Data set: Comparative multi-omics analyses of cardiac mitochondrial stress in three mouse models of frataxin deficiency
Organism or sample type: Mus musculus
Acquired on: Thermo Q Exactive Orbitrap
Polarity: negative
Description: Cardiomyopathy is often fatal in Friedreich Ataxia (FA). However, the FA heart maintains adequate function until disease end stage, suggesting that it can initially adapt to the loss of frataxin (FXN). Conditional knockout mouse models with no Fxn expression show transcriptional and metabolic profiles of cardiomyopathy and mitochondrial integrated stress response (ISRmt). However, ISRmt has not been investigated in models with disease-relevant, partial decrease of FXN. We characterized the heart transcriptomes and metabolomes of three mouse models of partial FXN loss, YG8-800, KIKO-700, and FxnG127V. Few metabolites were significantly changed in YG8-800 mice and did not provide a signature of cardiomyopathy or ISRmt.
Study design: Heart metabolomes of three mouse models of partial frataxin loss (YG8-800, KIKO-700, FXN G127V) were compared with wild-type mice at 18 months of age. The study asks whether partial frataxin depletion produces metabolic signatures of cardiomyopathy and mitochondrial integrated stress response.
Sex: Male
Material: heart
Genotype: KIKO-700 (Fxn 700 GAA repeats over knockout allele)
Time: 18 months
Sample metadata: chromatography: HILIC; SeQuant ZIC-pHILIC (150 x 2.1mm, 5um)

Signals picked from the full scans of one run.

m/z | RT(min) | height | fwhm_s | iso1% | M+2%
274.104 | 11.80 | 2.2e4 | 14 | - | -
168.067 | 11.80 | 1.8e4 | 47 | - | -
208.061 | 11.80 | 1.7e4 | 18 | - | -
145.025 | 11.80 | 1.6e4 | 19 | - | -
153.056 | 11.80 | 1.5e4 | 15 | - | -
232.955 | 11.80 | 1.5e4 | 10 | - | -
145.051 | 11.82 | 1.3e5 | 361 | - | -
309.032 | 11.82 | 1.1e5 | 13 | - | -
154.012 | 11.82 | 1.0e5 | 15 | - | -
128.031 | 11.82 | 5.3e4 | 9 | - | -
251.989 | 11.82 | 5.3e4 | 14 | - | -
331.013 | 11.82 | 4.5e4 | 10 | - | -
214.021 | 11.82 | 4.3e4 | 15 | - | -
380.086 | 11.82 | 4.1e4 | 9 | - | -
203.023 | 11.82 | 3.8e4 | 93 | - | -
458.033 | 11.82 | 3.6e4 | 9 | - | -
407.008 | 11.82 | 1.9e4 | 9 | - | -
193.024 | 11.82 | 1.8e4 | 16 | - | -
305.995 | 11.82 | 1.8e4 | 9 | - | -
190.051 | 11.82 | 1.5e4 | 21 | - | -
179.014 | 11.84 | 9.3e4 | 87 | - | -
261.073 | 11.84 | 6.7e4 | 10 | - | -
230.022 | 11.84 | 6.1e4 | 13 | - | -
217.008 | 11.84 | 4.3e4 | 10 | - | -
324.996 | 11.84 | 3.2e4 | 11 | - | -
402.068 | 11.84 | 3.1e4 | 8 | - | -
218.006 | 11.84 | 2.7e4 | 58 | - | -
138.039 | 11.84 | 1.7e4 | 8 | - | -
162.056 | 11.84 | 1.5e4 | 23 | - | -
236.015 | 11.86 | 8.8e4 | 6 | - | -
229.998 | 11.86 | 6.5e4 | 15 | - | -
225.061 | 11.86 | 6.3e4 | 21 | - | -
308.098 | 11.86 | 5.8e4 | 10 | - | -
187.097 | 11.86 | 4.5e4 | 363 | - | -
162.041 | 11.86 | 3.3e4 | 15 | - | -
278.981 | 11.86 | 3.3e4 | 5 | - | -
242.052 | 11.86 | 3.3e4 | 5 | - | -
189.989 | 11.86 | 3.3e4 | 14 | - | -
563.182 | 11.86 | 2.1e4 | 15 | - | -
326.026 | 11.89 | 1.4e5 | 6 | - | -
194.906 | 11.89 | 1.2e5 | 13 | - | -
116.929 | 11.89 | 8.8e4 | 21 | - | -
127.999 | 11.89 | 6.7e4 | 68 | - | -
540.053 | 11.89 | 3.3e4 | 21 | - | -
223.020 | 11.89 | 2.3e4 | 8 | - | -
169.098 | 11.89 | 2.1e4 | 61 | - | -
243.062 | 11.89 | 2.1e4 | 18 | - | -
137.003 | 11.89 | 2.0e4 | 10 | - | -
428.058 | 11.89 | 1.9e4 | 6 | - | -
239.140 | 11.89 | 1.8e4 | 14 | - | -
185.118 | 11.89 | 1.6e4 | 13 | - | -
200.056 | 11.91 | 1.4e5 | 10 | - | -
324.087 | 11.91 | 1.1e5 | 6 | - | -
99.006 | 11.91 | 8.3e4 | 56 | - | -
217.030 | 11.91 | 5.8e4 | 8 | - | -
357.104 | 11.91 | 5.4e4 | 13 | - | -
419.063 | 11.91 | 2.5e4 | 13 | - | -
116.972 | 11.91 | 2.2e4 | 11 | - | -
248.984 | 11.93 | 1.4e5 | 8 | - | -
78.959 | 11.93 | 1.4e5 | 6 | - | -
221.025 | 11.93 | 1.2e5 | 114 | - | -
89.027 | 11.93 | 4.6e4 | 77 | - | -
212.962 | 11.93 | 4.3e4 | 8 | - | -
335.012 | 11.93 | 3.3e4 | 6 | - | -
296.021 | 11.93 | 3.1e4 | 21 | - | -
236.023 | 11.93 | 2.8e4 | 14 | - | -
260.089 | 11.93 | 2.8e4 | 14 | - | -
348.909 | 11.93 | 2.3e4 | 18 | - | -
675.175 | 11.93 | 2.0e4 | 6 | - | -
554.114 | 11.95 | 1.1e5 | 6 | - | -
351.070 | 11.95 | 4.2e4 | 10 | - | -
558.997 | 11.95 | 4.1e4 | 8 | - | -
261.001 | 11.95 | 3.8e4 | 13 | - | -
228.965 | 11.95 | 2.5e4 | 9 | - | -
529.117 | 11.95 | 2.3e4 | 6 | - | -
149.989 | 11.95 | 1.8e4 | 10 | - | -
96.020 | 11.95 | 1.4e4 | 15 | - | -
366.966 | 11.97 | 8.8e4 | 14 | - | -
271.932 | 11.97 | 7.9e4 | 18 | - | -
560.080 | 11.97 | 6.5e4 | 11 | - | -
328.995 | 11.97 | 4.4e4 | 20 | - | -
281.045 | 11.97 | 4.0e4 | 11 | - | -
221.067 | 11.97 | 2.8e4 | 31 | - | -
678.034 | 11.97 | 2.8e4 | 12 | - | -
192.988 | 11.97 | 2.5e4 | 7 | - | -
175.051 | 11.97 | 2.4e4 | 24 | - | -
76.012 | 11.97 | 2.4e4 | 61 | - | -
197.045 | 11.97 | 1.9e4 | 16 | - | -
125.044 | 11.97 | 1.8e4 | 13 | - | -
372.070 | 11.97 | 1.8e4 | 9 | - | -
170.947 | 11.99 | 8.4e4 | 15 | - | -
384.976 | 11.99 | 7.2e4 | 9 | - | -
478.090 | 11.99 | 7.1e4 | 19 | - | -
472.062 | 11.99 | 5.0e4 | 10 | - | -
731.010 | 11.99 | 4.2e4 | 14 | - | -
506.021 | 11.99 | 3.9e4 | 18 | - | -
272.930 | 11.99 | 2.5e4 | 12 | - | -
128.046 | 11.99 | 2.3e4 | 20 | - | -
169.025 | 11.99 | 2.1e4 | 25 | - | -
128.072 | 11.99 | 2.0e4 | 32 | - | -
191.035 | 11.99 | 1.9e4 | 49 | - | -
205.025 | 11.99 | 1.5e4 | 14 | - | -
709.029 | 12.01 | 1.4e5 | 12 | 19 | -
182.013 | 12.01 | 1.2e5 | 21 | - | -
468.032 | 12.01 | 1.2e5 | 14 | - | -
538.979 | 12.01 | 1.1e5 | 12 | - | -
258.038 | 12.01 | 9.7e4 | 14 | - | -
268.983 | 12.01 | 9.4e4 | 19 | - | -
595.021 | 12.01 | 7.2e4 | 11 | - | -
94.972 | 12.01 | 6.9e4 | 419 | - | -
334.007 | 12.01 | 5.2e4 | 19 | - | -
85.757 | 12.01 | 5.0e4 | 11 | - | -
390.044 | 12.01 | 4.9e4 | 16 | - | -
268.937 | 12.01 | 4.4e4 | 18 | - | -
351.006 | 12.01 | 3.6e4 | 11 | - | -
234.002 | 12.01 | 3.6e4 | 23 | - | -
423.007 | 12.01 | 3.4e4 | 16 | - | -
656.052 | 12.01 | 3.2e4 | 10 | - | -
828.066 | 12.01 | 3.1e4 | 7 | - | -
267.990 | 12.01 | 2.8e4 | 9 | - | -
88.012 | 12.01 | 2.7e4 | 57 | - | -
277.013 | 12.01 | 2.4e4 | 20 | - | -
217.119 | 12.01 | 2.3e4 | 9 | - | -
850.047 | 12.01 | 2.2e4 | 9 | - | -
256.236 | 12.01 | 1.9e4 | 10 | - | -
193.062 | 12.01 | 1.7e4 | 15 | - | -
326.110 | 12.03 | 1.4e5 | 258 | - | -
347.038 | 12.03 | 8.9e4 | 11 | - | -
300.049 | 12.03 | 8.8e4 | 28 | - | -
486.043 | 12.03 | 7.7e4 | 16 | - | -
475.062 | 12.03 | 7.6e4 | 10 | - | -
211.001 | 12.03 | 6.4e4 | 19 | - | -
250.973 | 12.03 | 5.4e4 | 19 | - | -
303.048 | 12.03 | 5.2e4 | 10 | - | -
176.035 | 12.03 | 4.2e4 | 360 | - | -
440.987 | 12.03 | 2.5e4 | 11 | - | -
157.014 | 12.03 | 2.4e4 | 20 | - | -
110.001 | 12.03 | 2.1e4 | 59 | - | -
371.019 | 12.03 | 2.1e4 | 15 | - | -
163.051 | 12.03 | 1.9e4 | 36 | - | -
310.994 | 12.05 | 5.2e4 | 15 | - | -
266.089 | 12.05 | 5.0e4 | 47 | - | -
343.048 | 12.05 | 4.7e4 | 11 | - | -
459.031 | 12.05 | 3.2e4 | 10 | - | -
268.974 | 12.05 | 3.0e4 | 14 | - | -
881.040 | 12.05 | 2.6e4 | 9 | - | -
169.051 | 12.05 | 2.1e4 | 68 | - | -
130.014 | 12.05 | 2.1e4 | 75 | - | -
115.023 | 12.05 | 1.8e4 | 28 | - | -
573.039 | 12.07 | 7.4e4 | 11 | - | -
182.046 | 12.07 | 4.1e4 | 71 | - | -
89.028 | 12.07 | 2.4e4 | 48 | - | -
119.030 | 12.07 | 2.0e4 | 54 | - | -
208.061 | 12.07 | 1.9e4 | 26 | - | -
135.031 | 12.10 | 7.0e4 | 13 | - | -
326.988 | 12.10 | 3.9e4 | 13 | - | -
379.028 | 12.10 | 3.6e4 | 18 | - | -
174.032 | 12.10 | 3.4e4 | 6 | - | -
327.114 | 12.10 | 2.7e4 | 56 | - | -
171.139 | 12.10 | 2.6e4 | 80 | - | -
383.015 | 12.10 | 2.3e4 | 9 | - | -
767.033 | 12.10 | 2.2e4 | 9 | - | -
415.041 | 12.12 | 1.1e5 | 19 | - | -
403.030 | 12.12 | 4.0e4 | 14 | - | -
154.975 | 12.12 | 3.6e4 | 14 | - | -
730.077 | 12.12 | 2.7e4 | 10 | - | -
252.997 | 12.12 | 2.0e4 | 18 | - | -
448.113 | 12.14 | 5.6e4 | 16 | - | -
128.030 | 12.14 | 4.6e4 | 22 | - | -
171.041 | 12.14 | 4.4e4 | 20 | - | -
163.015 | 12.14 | 4.0e4 | 20 | - | -
354.026 | 12.14 | 3.8e4 | 15 | - | -
174.034 | 12.14 | 3.1e4 | 9 | - | -
175.038 | 12.14 | 2.6e4 | 13 | - | -
311.015 | 12.14 | 2.1e4 | 15 | - | -
175.051 | 12.14 | 1.7e4 | 5 | - | -
173.980 | 12.14 | 1.5e4 | 9 | - | -
150.991 | 12.16 | 5.6e4 | 265 | - | -
150.001 | 12.16 | 4.1e4 | 24 | - | -
169.087 | 12.16 | 2.6e4 | 57 | - | -
110.044 | 12.16 | 1.8e4 | 23 | - | -
112.047 | 12.16 | 1.8e4 | 32 | - | -
143.054 | 12.16 | 1.4e4 | 6 | - | -
554.055 | 12.18 | 5.1e4 | 8 | - | -
475.046 | 12.18 | 4.9e4 | 10 | - | -
222.015 | 12.18 | 4.0e4 | 32 | - | -
313.044 | 12.18 | 2.5e4 | 11 | - | -
264.018 | 12.18 | 2.3e4 | 13 | - | -
204.999 | 12.18 | 2.1e4 | 27 | - | -
227.202 | 12.18 | 2.0e4 | 23 | - | -
404.059 | 12.18 | 1.8e4 | 8 | - | -
172.098 | 12.18 | 1.5e4 | 18 | - | -
197.045 | 12.18 | 1.5e4 | 6 | - | -
136.015 | 12.18 | 1.3e4 | 11 | - | -
96.009 | 12.20 | 6.4e4 | 416 | - | -
495.101 | 12.20 | 4.9e4 | 11 | - | -
576.038 | 12.20 | 3.2e4 | 6 | - | -
152.010 | 12.20 | 3.2e4 | 13 | - | -
155.071 | 12.20 | 2.3e4 | 22 | - | -
335.012 | 12.20 | 2.2e4 | 13 | - | -
273.966 | 12.20 | 2.1e4 | 6 | - | -
159.103 | 12.20 | 2.0e4 | 46 | - | -
113.989 | 12.20 | 2.0e4 | 15 | - | -
368.036 | 12.20 | 1.9e4 | 8 | - | -
128.073 | 12.20 | 1.7e4 | 23 | - | -
404.024 | 12.22 | 5.0e4 | 9 | - | -
304.036 | 12.22 | 2.6e4 | 14 | - | -
351.047 | 12.22 | 2.3e4 | 8 | - | -
132.049 | 12.24 | 3.5e4 | 340 | - | -
305.028 | 12.24 | 3.5e4 | 15 | - | -
150.042 | 12.24 | 3.0e4 | 68 | - | -
514.068 | 12.24 | 2.6e4 | 8 | - | -
332.075 | 12.24 | 1.7e4 | 8 | - | -
118.005 | 12.24 | 1.7e4 | 23 | - | -
125.044 | 12.24 | 1.5e4 | 17 | - | -
157.033 | 12.24 | 1.5e4 | 24 | - | -
201.051 | 12.24 | 1.4e4 | 10 | - | -
192.018 | 12.26 | 1.3e5 | 13 | - | -
366.067 | 12.26 | 4.9e4 | 10 | - | -
421.064 | 12.26 | 4.1e4 | 9 | - | -
120.981 | 12.26 | 3.6e4 | 10 | - | -
192.991 | 12.26 | 3.0e4 | 27 | - | -
149.988 | 12.26 | 3.0e4 | 54 | - | -
149.989 | 12.26 | 2.4e4 | 13 | - | -
151.514 | 12.26 | 2.3e4 | 8 | - | -
109.000 | 12.26 | 2.1e4 | 31 | - | -
384.078 | 12.26 | 2.1e4 | 5 | - | -
162.077 | 12.26 | 1.9e4 | 49 | - | -
534.064 | 12.26 | 1.7e4 | 5 | - | -
144.045 | 12.26 | 1.6e4 | 12 | - | -
144.981 | 12.26 | 1.4e4 | 10 | - | -
161.010 | 12.26 | 1.4e4 | 10 | - | -
232.010 | 12.29 | 1.2e5 | 13 | - | -
325.014 | 12.29 | 6.1e4 | 14 | - | -
515.055 | 12.29 | 4.1e4 | 10 | - | -
150.001 | 12.29 | 3.9e4 | 8 | - | -
391.032 | 12.29 | 2.3e4 | 17 | - | -
156.001 | 12.29 | 2.2e4 | 23 | - | -
223.020 | 12.29 | 2.2e4 | 13 | - | -
454.064 | 12.29 | 1.9e4 | 6 | - | -
163.061 | 12.29 | 1.9e4 | 18 | - | -
109.008 | 12.29 | 1.5e4 | 12 | - | -
613.139 | 12.31 | 1.4e5 | 14 | 23 | -
314.013 | 12.31 | 2.3e4 | 8 | - | -
411.048 | 12.31 | 1.9e4 | 14 | - | -
443.046 | 12.31 | 1.8e4 | 5 | - | -
112.056 | 12.31 | 1.7e4 | 14 | - | -
256.236 | 12.31 | 1.6e4 | 25 | - | -
140.072 | 12.31 | 1.4e4 | 18 | - | -
129.024 | 12.31 | 1.3e4 | 6 | - | -
218.030 | 12.33 | 1.3e5 | 56 | - | -
85.029 | 12.33 | 9.3e4 | 39 | - | -
159.030 | 12.33 | 4.3e4 | 113 | - | -
136.892 | 12.33 | 3.5e4 | 18 | - | -
277.057 | 12.33 | 2.7e4 | 14 | - | -
168.991 | 12.33 | 2.6e4 | 14 | - | -
157.025 | 12.33 | 1.8e4 | 12 | - | -
637.058 | 12.33 | 1.7e4 | 6 | - | -
144.038 | 12.33 | 1.6e4 | 17 | - | -
177.034 | 12.33 | 1.6e4 | 9 | - | -
168.041 | 12.33 | 1.4e4 | 14 | - | -
132.982 | 12.33 | 1.3e4 | 14 | - | -
134.895 | 12.35 | 8.9e4 | 19 | - | -
174.992 | 12.35 | 4.9e4 | 22 | - | -
150.001 | 12.35 | 3.6e4 | 28 | - | -
203.067 | 12.35 | 3.5e4 | 19 | - | -
427.053 | 12.35 | 3.4e4 | 19 | - | -
94.981 | 12.35 | 3.4e4 | 31 | - | -
180.041 | 12.35 | 1.9e4 | 10 | - | -
162.056 | 12.35 | 1.9e4 | 24 | - | -
145.014 | 12.37 | 7.9e4 | 21 | - | -
316.034 | 12.37 | 6.1e4 | 19 | - | -
387.117 | 12.37 | 5.9e4 | 17 | - | -
194.906 | 12.37 | 3.7e4 | 13 | - | -
361.018 | 12.37 | 3.0e4 | 10 | - | -
325.030 | 12.37 | 3.0e4 | 12 | - | -
130.998 | 12.37 | 2.3e4 | 15 | - | -
116.972 | 12.37 | 2.0e4 | 24 | - | -
273.023 | 12.37 | 1.9e4 | 9 | - | -
228.944 | 12.37 | 1.9e4 | 9 | - | -
114.030 | 12.37 | 1.7e4 | 23 | - | -
119.031 | 12.37 | 1.6e4 | 8 | - | -
112.048 | 12.37 | 1.5e4 | 8 | - | -
129.970 | 12.37 | 1.4e4 | 8 | - | -
165.040 | 12.39 | 9.3e4 | 20 | - | -
435.054 | 12.39 | 7.5e4 | 12 | - | -
142.020 | 12.39 | 6.7e4 | 100 | - | -
453.065 | 12.39 | 4.8e4 | 12 | - | -
261.016 | 12.39 | 4.1e4 | 10 | - | -
448.004 | 12.39 | 3.9e4 | 12 | - | -
186.041 | 12.39 | 3.9e4 | 15 | - | -
83.014 | 12.39 | 3.3e4 | 23 | - | -
112.012 | 12.39 | 2.2e4 | 22 | - | -
290.945 | 12.39 | 2.0e4 | 12 | - | -
175.051 | 12.39 | 1.4e4 | 9 | - | -
145.041 | 12.39 | 1.4e4 | 8 | - | -
165.056 | 12.39 | 1.4e4 | 19 | - | -
628.056 | 12.41 | 6.3e4 | 8 | - | -
177.047 | 12.41 | 1.7e4 | 17 | - | -
299.006 | 12.41 | 1.5e4 | 12 | - | -
216.088 | 12.41 | 1.4e4 | 8 | - | -
369.021 | 12.44 | 8.8e4 | 6 | - | -
290.034 | 12.44 | 4.5e4 | 8 | - | -
155.035 | 12.44 | 3.6e4 | 63 | - | -
539.066 | 12.44 | 3.5e4 | 5 | - | -
467.034 | 12.44 | 2.8e4 | 8 | - | -
420.071 | 12.44 | 2.2e4 | 13 | - | -
591.074 | 12.44 | 2.1e4 | 5 | - | -
139.023 | 12.44 | 1.6e4 | 15 | - | -
421.039 | 12.46 | 9.5e4 | 6 | - | -
439.049 | 12.46 | 5.1e4 | 6 | - | -
519.053 | 12.46 | 3.1e4 | 9 | - | -
111.045 | 12.46 | 1.9e4 | 15 | - | -
188.035 | 12.46 | 1.7e4 | 20 | - | -
116.983 | 12.48 | 4.6e4 | 43 | - | -
138.031 | 12.48 | 4.5e4 | 32 | - | -
231.027 | 12.48 | 3.1e4 | 10 | - | -
401.025 | 12.48 | 3.0e4 | 5 | - | -
119.976 | 12.48 | 1.9e4 | 10 | - | -
121.004 | 12.48 | 1.7e4 | 23 | - | -
485.101 | 12.50 | 1.3e5 | 14 | 16 | -
207.014 | 12.50 | 1.0e5 | 38 | - | -
252.018 | 12.50 | 6.2e4 | 8 | - | -
523.998 | 12.50 | 5.5e4 | 11 | - | -
564.975 | 12.50 | 5.0e4 | 5 | - | -
662.951 | 12.50 | 4.3e4 | 6 | - | -
197.895 | 12.50 | 3.9e4 | 5 | - | -
695.086 | 12.50 | 3.8e4 | 10 | - | -
204.030 | 12.50 | 2.6e4 | 23 | - | -
245.012 | 12.50 | 2.3e4 | 9 | - | -
153.067 | 12.50 | 2.0e4 | 24 | - | -
133.041 | 12.50 | 2.0e4 | 18 | - | -
208.054 | 12.50 | 1.8e4 | 8 | - | -
97.029 | 12.50 | 1.7e4 | 27 | - | -
138.980 | 12.52 | 1.4e5 | 13 | - | -
542.993 | 12.52 | 1.2e5 | 9 | - | -
322.000 | 12.52 | 1.2e5 | 7 | - | -
117.012 | 12.52 | 1.1e5 | 9 | - | -
366.960 | 12.52 | 1.1e5 | 9 | - | -
236.957 | 12.52 | 1.1e5 | 9 | - | -
236.978 | 12.52 | 7.5e4 | 16 | - | -
242.047 | 12.52 | 7.0e4 | 16 | - | -
245.007 | 12.52 | 4.7e4 | 10 | - | -
353.052 | 12.52 | 3.2e4 | 12 | - | -
402.995 | 12.54 | 9.0e4 | 6 | - | -
127.004 | 12.54 | 6.6e4 | 101 | - | -
424.965 | 12.54 | 5.8e4 | 10 | - | -
154.975 | 12.54 | 4.9e4 | 8 | - | -
640.970 | 12.54 | 4.4e4 | 9 | - | -
199.022 | 12.54 | 4.3e4 | 18 | - | -
115.015 | 12.54 | 4.2e4 | 363 | - | -
334.934 | 12.54 | 3.0e4 | 7 | - | -
96.975 | 12.56 | 4.4e4 | 9 | - | -
738.947 | 12.56 | 4.0e4 | 6 | - | -
195.020 | 12.56 | 3.8e4 | 11 | - | -
334.955 | 12.56 | 2.7e4 | 10 | - | -
184.986 | 12.56 | 2.7e4 | 27 | - | -
203.103 | 12.58 | 1.1e5 | 16 | - | -
237.988 | 12.58 | 7.4e4 | 12 | - | -
189.051 | 12.58 | 6.8e4 | 15 | - | -
444.033 | 12.58 | 6.5e4 | 11 | - | -
298.069 | 12.58 | 6.5e4 | 15 | - | -
880.783 | 12.58 | 4.8e4 | 10 | - | -
624.801 | 12.58 | 3.6e4 | 7 | - | -
496.863 | 12.58 | 3.6e4 | 20 | - | -
308.057 | 12.58 | 3.5e4 | 6 | - | -
742.331 | 12.58 | 3.3e4 | 7 | - | -
448.911 | 12.58 | 3.2e4 | 7 | - | -
397.889 | 12.58 | 1.6e4 | 13 | - | -
158.925 | 12.60 | 1.3e5 | 16 | - | -
782.807 | 12.60 | 7.0e4 | 13 | - | -
191.056 | 12.60 | 6.0e4 | 415 | - | -
273.038 | 12.60 | 5.3e4 | 14 | - | -
139.003 | 12.60 | 3.9e4 | 11 | - | -
202.072 | 12.60 | 3.7e4 | 21 | - | -
140.976 | 12.60 | 3.5e4 | 19 | - | -
116.712 | 12.60 | 2.7e4 | 14 | - | -
135.031 | 12.62 | 8.8e4 | 13 | - | -
121.040 | 12.62 | 2.9e4 | 6 | - | -
134.943 | 12.65 | 1.3e5 | 16 | - | -
684.830 | 12.65 | 1.2e5 | 14 | - | -
117.027 | 12.65 | 9.9e4 | 13 | - | -
176.927 | 12.65 | 7.7e4 | 14 | - | -
114.936 | 12.65 | 6.3e4 | 171 | - | -
120.027 | 12.65 | 5.3e4 | 14 | - | -
292.906 | 12.65 | 4.9e4 | 19 | - | -
840.306 | 12.65 | 4.4e4 | 6 | - | -
145.087 | 12.65 | 3.0e4 | 13 | - | -
187.001 | 12.65 | 2.7e4 | 10 | - | -
316.868 | 12.65 | 2.7e4 | 14 | - | -
172.025 | 12.65 | 2.4e4 | 11 | - | -
144.045 | 12.65 | 2.3e4 | 6 | - | -
512.802 | 12.65 | 1.5e4 | 13 | - | -
73.233 | 12.65 | 1.4e4 | 11 | - | -
116.987 | 12.67 | 1.2e5 | 11 | - | -
96.995 | 12.67 | 1.1e5 | 15 | - | -
151.051 | 12.67 | 9.5e4 | 419 | - | -
322.044 | 12.67 | 9.3e4 | 15 | - | -
195.017 | 12.67 | 7.1e4 | 18 | - | -
398.886 | 12.67 | 7.0e4 | 16 | - | -
